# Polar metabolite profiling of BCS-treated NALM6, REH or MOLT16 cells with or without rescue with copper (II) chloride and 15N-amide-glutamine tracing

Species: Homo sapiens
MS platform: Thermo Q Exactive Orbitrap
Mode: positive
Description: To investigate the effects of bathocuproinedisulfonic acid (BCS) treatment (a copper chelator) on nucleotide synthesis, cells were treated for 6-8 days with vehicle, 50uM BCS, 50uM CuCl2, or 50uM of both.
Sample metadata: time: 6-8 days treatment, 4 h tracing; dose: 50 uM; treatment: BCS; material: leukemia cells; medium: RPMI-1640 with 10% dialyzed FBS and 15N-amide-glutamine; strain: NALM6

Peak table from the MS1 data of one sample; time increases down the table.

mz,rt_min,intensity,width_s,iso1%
179.041,8.68,8.2e5,10,-
366.131,8.68,8.2e5,9,-
393.048,8.68,7.6e5,10,-
285.046,8.68,7.5e5,10,-
268.102,8.68,7.3e5,19,-
319.062,8.68,6.5e5,35,-
347.057,8.68,6.0e5,12,-
349.122,8.68,5.7e5,10,-
721.051,8.68,5.6e5,9,-
204.050,8.68,4.9e5,22,-
283.048,8.68,4.8e5,10,-
189.051,8.68,4.3e5,18,-
176.056,8.68,4.1e5,19,-
139.003,8.68,3.6e5,6,-
315.068,8.68,3.6e5,15,-
261.059,8.68,3.5e5,22,-
389.055,8.68,3.3e5,10,-
111.008,8.68,2.9e5,15,-
495.062,8.68,2.9e5,12,-
375.090,8.68,2.9e5,12,-
174.998,8.68,2.9e5,9,-
181.038,8.68,2.6e5,10,-
378.101,8.68,2.6e5,26,-
396.112,8.68,2.6e5,9,-
213.087,8.68,2.5e5,38,-
788.610,8.68,2.1e5,42,-
256.263,8.68,2.1e5,39,-
662.058,8.68,2.1e5,6,-
236.998,8.68,2.0e5,6,-
433.091,8.68,2.0e5,39,-
323.107,8.68,2.0e5,28,-
158.165,8.68,2.0e5,38,-
197.045,8.68,2.0e5,18,-
415.080,8.68,1.9e5,44,-
185.045,8.68,1.8e5,6,-
150.128,8.68,1.7e5,110,-
289.040,8.68,1.6e5,6,-
215.055,8.68,1.5e5,40,-
382.133,8.68,1.2e5,6,-
173.045,8.68,1.2e5,31,-
197.056,8.70,7.5e5,13,-
442.058,8.70,6.7e5,10,-
133.063,8.70,5.3e5,10,-
287.043,8.70,5.1e5,10,-
450.046,8.70,4.6e5,10,-
146.165,8.70,4.6e5,28,-
311.108,8.70,4.2e5,9,-
124.073,8.70,4.1e5,9,-
395.045,8.70,4.0e5,9,-
170.045,8.70,4.0e5,9,-
503.050,8.70,4.0e5,9,-
113.035,8.70,3.4e5,10,-
332.145,8.70,2.7e5,9,-
98.984,8.70,2.6e5,9,-
361.086,8.70,2.6e5,29,-
194.085,8.70,2.4e5,32,-
111.019,8.70,2.2e5,12,-
204.063,8.70,2.2e5,7,-
182.045,8.70,1.6e5,31,-
219.057,8.70,1.2e5,12,-
256.103,8.73,7.0e5,22,-
284.105,8.73,5.2e5,18,-
241.022,8.73,3.1e5,10,-
310.124,8.73,2.8e5,19,-
72.055,8.73,1.9e5,6,-
301.101,8.73,1.8e5,56,-
300.069,8.73,1.8e5,51,-
129.102,8.73,1.5e5,23,-
258.135,8.75,2.8e5,15,-
377.118,8.75,2.3e5,50,-
71.072,8.75,1.6e5,15,-
141.999,8.78,7.3e5,19,-
114.066,8.78,5.7e5,15,-
255.058,8.78,5.7e5,13,-
322.123,8.78,5.4e5,12,-
135.096,8.78,5.1e5,15,-
86.096,8.78,3.8e5,16,-
258.087,8.78,3.8e5,16,-
86.095,8.78,1.6e5,13,-
102.128,8.78,1.5e5,47,-
204.064,8.78,1.5e5,7,-
155.082,8.78,1.2e5,28,-
181.050,8.78,1.2e5,15,-
98.984,8.80,4.6e5,12,-
296.064,8.80,3.0e5,15,-
499.216,8.80,2.6e5,10,-
294.108,8.80,2.5e5,13,-
444.378,8.80,1.5e5,25,-
283.109,8.80,1.4e5,13,-
87.079,8.82,2.6e5,10,-
189.196,8.82,2.5e5,32,-
123.989,8.82,2.1e5,15,-
255.096,8.82,2.1e5,15,-
515.213,8.82,1.8e5,7,-
380.166,8.82,1.4e5,22,-
467.043,8.82,1.2e5,10,-
172.142,8.82,1.1e5,19,-
314.107,8.85,3.9e5,23,-
166.062,8.85,2.1e5,12,-
612.166,8.85,1.8e5,7,-
